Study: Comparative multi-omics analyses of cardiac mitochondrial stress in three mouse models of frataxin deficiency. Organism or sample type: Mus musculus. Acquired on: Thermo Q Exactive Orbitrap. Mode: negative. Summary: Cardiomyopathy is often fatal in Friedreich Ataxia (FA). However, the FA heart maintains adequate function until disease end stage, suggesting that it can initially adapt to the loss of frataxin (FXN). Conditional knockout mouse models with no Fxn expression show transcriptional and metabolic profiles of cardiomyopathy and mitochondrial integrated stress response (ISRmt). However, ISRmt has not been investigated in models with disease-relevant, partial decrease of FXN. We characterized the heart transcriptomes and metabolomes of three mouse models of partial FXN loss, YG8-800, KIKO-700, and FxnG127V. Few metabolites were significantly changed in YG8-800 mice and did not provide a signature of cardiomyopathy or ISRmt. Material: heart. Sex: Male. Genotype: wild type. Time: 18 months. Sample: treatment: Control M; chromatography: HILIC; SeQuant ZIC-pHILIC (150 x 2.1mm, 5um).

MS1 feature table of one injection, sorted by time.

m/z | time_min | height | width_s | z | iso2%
112.987 | 15.85 | 3.6e4 | 27 | - | -
238.870 | 15.85 | 2.8e4 | 38 | - | -
239.140 | 15.85 | 2.2e4 | 190 | - | -
162.893 | 15.85 | 2.1e4 | 34 | - | -
141.038 | 15.85 | 1.3e4 | 15 | - | -
579.026 | 15.87 | 4.0e4 | 17 | - | -
236.870 | 15.87 | 1.6e4 | 24 | - | -
185.154 | 15.87 | 1.4e4 | 23 | - | -
195.066 | 15.87 | 1.2e4 | 28 | - | -
235.953 | 15.89 | 2.8e4 | 61 | - | -
208.934 | 15.89 | 2.5e4 | 50 | - | -
119.025 | 15.89 | 2.1e4 | 24 | - | -
128.030 | 15.89 | 1.7e4 | 121 | - | -
136.015 | 15.89 | 1.2e4 | 17 | - | -
128.018 | 15.91 | 2.0e4 | 233 | - | -
289.010 | 15.91 | 2.0e4 | 13 | - | -
155.010 | 15.91 | 1.9e4 | 143 | - | -
242.873 | 15.91 | 1.6e4 | 25 | - | -
183.066 | 15.91 | 1.6e4 | 141 | - | -
193.062 | 15.91 | 1.6e4 | 102 | - | -
146.095 | 15.91 | 1.3e4 | 15 | - | -
234.872 | 15.94 | 2.6e4 | 32 | - | -
175.040 | 15.94 | 1.8e4 | 166 | - | -
168.041 | 15.94 | 1.4e4 | 9 | - | -
312.903 | 15.96 | 1.4e4 | 23 | - | -
131.071 | 15.98 | 4.9e4 | 417 | - | -
199.097 | 15.98 | 1.6e4 | 58 | - | -
186.077 | 15.98 | 1.2e4 | 11 | - | -
206.046 | 16.00 | 1.6e4 | 112 | - | -
128.072 | 16.00 | 1.4e4 | 74 | - | -
140.012 | 16.00 | 1.3e4 | 17 | - | -
164.957 | 16.02 | 1.7e4 | 7 | - | -
203.046 | 16.02 | 1.3e4 | 13 | - | -
196.025 | 16.02 | 1.3e4 | 53 | - | -
175.061 | 16.02 | 1.2e4 | 47 | - | -
122.036 | 16.05 | 1.4e4 | 12 | - | -
125.900 | 16.05 | 1.4e4 | 25 | - | -
408.891 | 16.05 | 1.3e4 | 17 | - | -
114.936 | 16.07 | 5.9e4 | 92 | - | -
154.026 | 16.07 | 4.2e4 | 253 | - | -
